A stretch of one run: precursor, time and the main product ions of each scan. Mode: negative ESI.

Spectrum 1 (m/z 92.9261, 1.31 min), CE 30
"m/z","rel. int."
"60.0339","1"
"79.9637","1"
"92.9261","100"

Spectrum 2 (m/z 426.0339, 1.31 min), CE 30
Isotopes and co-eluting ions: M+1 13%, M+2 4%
"m/z","rel. int."
"181.0578","5"
"207.0371","4"
"238.0797","8"
"250.0796","6"
"253.0253","5"
"294.0696","8"
"306.0754","6"
"328.0570","100"
"329.0598","7"

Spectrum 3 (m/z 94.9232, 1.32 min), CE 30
"m/z","rel. int."
"67.0283","12"
"79.9555","1"
"94.9232","100"

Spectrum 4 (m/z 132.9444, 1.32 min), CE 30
"m/z","rel. int."
"71.0120","47"
"72.9913","10"
"89.0226","7"
"115.0018","100"
"116.0052","5"

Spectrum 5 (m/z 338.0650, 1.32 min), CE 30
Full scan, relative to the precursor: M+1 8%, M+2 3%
"m/z","rel. int."
"78.9572","34"
"96.9678","100"
"128.0334","8"
"138.9782","4"
"143.0442","4"
"158.9236","10"
"176.9342","11"
"222.9997","5"
"241.0105","41"
"272.0875","6"
"320.9767","5"
"338.0649","5"

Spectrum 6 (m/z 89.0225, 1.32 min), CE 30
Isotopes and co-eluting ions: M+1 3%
"m/z","rel. int."
"59.0119","1"
"60.9913","12"
"71.0120","3"
"87.0068","3"
"89.0225","100"

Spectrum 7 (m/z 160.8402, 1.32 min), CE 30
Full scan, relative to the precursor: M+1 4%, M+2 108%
"m/z","rel. int."
"59.0120","2"
"71.0120","1"
"73.0277","1"
"85.0277","2"
"125.8711","2"
"131.0331","1"
"143.8634","1"
"157.8609","1"
"160.8403","100"

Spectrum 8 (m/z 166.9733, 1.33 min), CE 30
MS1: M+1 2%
"m/z","rel. int."
"78.9572","100"

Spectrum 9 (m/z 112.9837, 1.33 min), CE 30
"m/z","rel. int."
"68.9940","100"
"69.0329","14"
"85.0277","15"
"112.9839","6"

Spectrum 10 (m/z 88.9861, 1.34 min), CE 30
"m/z","rel. int."
"59.0120","17"
"60.9914","100"
"71.0120","16"
"87.0070","12"
"88.9862","66"

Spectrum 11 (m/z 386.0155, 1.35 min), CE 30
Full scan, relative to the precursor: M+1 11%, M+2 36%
"m/z","rel. int."
"128.0331","4"
"167.0423","5"
"181.0577","6"
"199.0139","5"
"207.0371","6"
"221.0538","4"
"238.0797","11"
"250.0795","7"
"253.0259","5"
"294.0695","13"
"304.0506","7"
"328.0570","100"
"329.0598","9"
"350.0389","27"

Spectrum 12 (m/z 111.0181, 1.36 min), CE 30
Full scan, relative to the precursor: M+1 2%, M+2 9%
"m/z","rel. int."
"67.0281","1"
"68.0487","1"
"78.9571","5"
"111.0181","100"

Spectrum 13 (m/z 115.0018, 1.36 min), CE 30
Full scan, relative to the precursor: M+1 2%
"m/z","rel. int."
"59.0119","8"
"71.0120","100"
"71.0482","8"
"72.0435","9"
"74.0228","35"
"98.0227","13"
"115.0016","10"

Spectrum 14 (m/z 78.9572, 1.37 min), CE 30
"m/z","rel. int."
"63.9607","1"
"78.9572","100"

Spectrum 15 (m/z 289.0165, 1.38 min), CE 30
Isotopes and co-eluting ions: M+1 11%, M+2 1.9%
"m/z","rel. int."
"78.9572","8"
"96.9677","16"
"115.0017","17"
"133.0124","100"

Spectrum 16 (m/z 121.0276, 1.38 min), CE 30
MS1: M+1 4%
"m/z","rel. int."
"61.9865","4"
"66.0330","1"
"94.0279","23"
"108.0197","1"
"121.0276","100"

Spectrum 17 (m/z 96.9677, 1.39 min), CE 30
"m/z","rel. int."
"78.9572","100"
"96.9678","18"

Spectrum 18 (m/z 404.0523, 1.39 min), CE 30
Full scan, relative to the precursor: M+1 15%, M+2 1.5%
"m/z","rel. int."
"78.9572","5"
"96.9582","100"
"128.0332","10"
"143.0443","16"
"160.0057","4"
"210.0869","5"
"254.0769","5"
"272.0880","11"
"306.0751","34"
"328.0565","6"

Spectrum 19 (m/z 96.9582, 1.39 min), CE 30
"m/z","rel. int."
"78.9571","100"
"96.9582","19"

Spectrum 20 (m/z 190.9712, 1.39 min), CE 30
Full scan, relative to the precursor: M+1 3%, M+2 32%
"m/z","rel. int."
"102.9469","12"
"111.0068","5"
"115.0018","20"
"133.0124","100"

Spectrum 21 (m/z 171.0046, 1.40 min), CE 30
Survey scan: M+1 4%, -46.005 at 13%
"m/z","rel. int."
"78.9572","100"
"96.9677","10"
"126.8792","28"
"127.0746","5"
"171.0050","25"

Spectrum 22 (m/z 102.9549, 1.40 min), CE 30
"m/z","rel. int."
"57.0328","100"
"59.0120","82"
"71.0074","9"
"72.0071","43"
"73.0276","19"
"74.0227","54"
"74.9600","21"

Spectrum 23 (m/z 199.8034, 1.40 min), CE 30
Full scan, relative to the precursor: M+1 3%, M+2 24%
"m/z","rel. int."
"89.0224","4"
"162.8373","60"
"164.8344","55"
"199.8034","100"

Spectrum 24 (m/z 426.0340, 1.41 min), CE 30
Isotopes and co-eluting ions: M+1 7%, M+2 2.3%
"m/z","rel. int."
"78.9572","6"
"96.9583","5"
"128.0334","4"
"181.0578","4"
"207.0372","5"
"238.0798","8"
"250.0798","6"
"253.0253","4"
"294.0698","10"
"306.0752","8"
"328.0571","100"
"329.0598","8"

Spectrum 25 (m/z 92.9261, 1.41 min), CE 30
"m/z","rel. int."
"66.0329","1"
"68.8838","1"
"92.9261","100"

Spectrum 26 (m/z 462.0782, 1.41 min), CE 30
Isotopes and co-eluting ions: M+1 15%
"m/z","rel. int."
"133.0126","5"
"181.0579","6"
"207.0367","6"
"238.0790","8"
"250.0797","6"
"294.0695","11"
"328.0570","100"
"329.0593","10"

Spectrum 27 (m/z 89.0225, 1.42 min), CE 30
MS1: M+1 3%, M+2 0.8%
"m/z","rel. int."
"60.9913","5"
"70.0455","1"
"71.0120","3"
"87.0069","3"
"89.0225","100"

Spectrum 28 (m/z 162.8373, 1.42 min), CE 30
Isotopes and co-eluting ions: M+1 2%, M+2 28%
"m/z","rel. int."
"89.0226","2"
"119.0480","1"
"162.8374","100"

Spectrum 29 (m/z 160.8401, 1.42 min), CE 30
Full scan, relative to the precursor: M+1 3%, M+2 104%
"m/z","rel. int."
"59.0121","2"
"69.0250","1"
"71.0119","1"
"73.0277","2"
"85.0275","2"
"125.8713","1"
"131.0331","1"
"143.8633","1"
"160.8403","100"

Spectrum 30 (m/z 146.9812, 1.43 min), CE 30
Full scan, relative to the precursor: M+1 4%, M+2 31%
"m/z","rel. int."
"61.9866","8"
"74.0230","4"
"89.0225","100"
"90.0258","4"

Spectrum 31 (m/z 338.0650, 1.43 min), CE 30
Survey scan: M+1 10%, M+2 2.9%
"m/z","rel. int."
"78.9572","33"
"96.9677","100"
"128.0334","9"
"138.9783","5"
"143.0442","5"
"158.9237","10"
"176.9343","11"
"222.9994","4"
"241.0105","41"
"272.0877","5"
"320.9767","5"
"338.0656","7"

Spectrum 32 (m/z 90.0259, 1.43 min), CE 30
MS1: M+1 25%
"m/z","rel. int."
"60.9912","1"
"61.9946","1"
"72.0153","2"
"88.0103","2"
"90.0259","100"

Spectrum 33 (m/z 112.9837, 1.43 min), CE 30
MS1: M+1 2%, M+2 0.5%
"m/z","rel. int."
"68.9940","100"
"112.9838","5"

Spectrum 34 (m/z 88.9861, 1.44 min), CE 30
"m/z","rel. int."
"60.9913","94"
"71.0120","100"
"87.0069","59"
"88.9861","48"

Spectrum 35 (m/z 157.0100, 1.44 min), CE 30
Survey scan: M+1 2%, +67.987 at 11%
"m/z","rel. int."
"89.0225","100"
"96.9677","12"

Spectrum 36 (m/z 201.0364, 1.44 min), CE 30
"m/z","rel. int."
"89.0225","100"
"110.9680","4"
"164.8343","18"
"166.8315","6"
"201.0368","4"

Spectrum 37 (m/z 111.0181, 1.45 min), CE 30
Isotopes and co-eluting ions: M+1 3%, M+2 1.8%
"m/z","rel. int."
"67.0282","1"
"68.0486","1"
"68.9923","1"
"78.9570","2"
"111.0181","100"

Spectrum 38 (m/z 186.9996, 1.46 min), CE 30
"m/z","rel. int."
"58.0278","4"
"59.0119","5"
"61.9866","13"
"75.0067","6"
"78.9572","58"
"87.9235","10"
"88.9857","4"
"89.0224","10"
"96.9677","30"
"115.0189","32"
"116.0697","4"
"123.9444","6"
"125.0703","13"
"125.0953","100"
"125.8711","4"
"126.0984","6"
"127.0494","10"
"141.8663","67"
"142.9621","11"
"145.0602","12"
"150.0402","16"
"159.8770","46"
"169.0598","5"

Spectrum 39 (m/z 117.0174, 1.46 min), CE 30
"m/z","rel. int."
"59.0119","5"
"72.0072","10"
"73.0277","100"
"74.0229","19"
"74.0311","4"
"99.0068","10"
"99.9240","18"
"117.0174","24"

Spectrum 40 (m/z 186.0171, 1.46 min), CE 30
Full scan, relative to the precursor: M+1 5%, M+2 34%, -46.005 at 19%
"m/z","rel. int."
"75.0066","8"
"78.9572","100"
"89.0224","10"
"96.9678","64"
"99.9240","23"
"114.0227","14"
"115.0189","34"
"125.0702","16"
"125.0953","99"
"127.0491","10"
"133.0139","13"
"139.8708","8"
"142.9624","16"
"145.0599","14"
"150.0402","85"

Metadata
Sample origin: Homo sapiens
Strain: RKO
Material: colorectal cancer cells
Time: 72 h pyruvate deprivation
Genotype: SIRT3 knockdown (shSIRT3)
Treatment: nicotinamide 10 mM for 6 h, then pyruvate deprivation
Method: negative mode, HSS T3 reversed phase
Study: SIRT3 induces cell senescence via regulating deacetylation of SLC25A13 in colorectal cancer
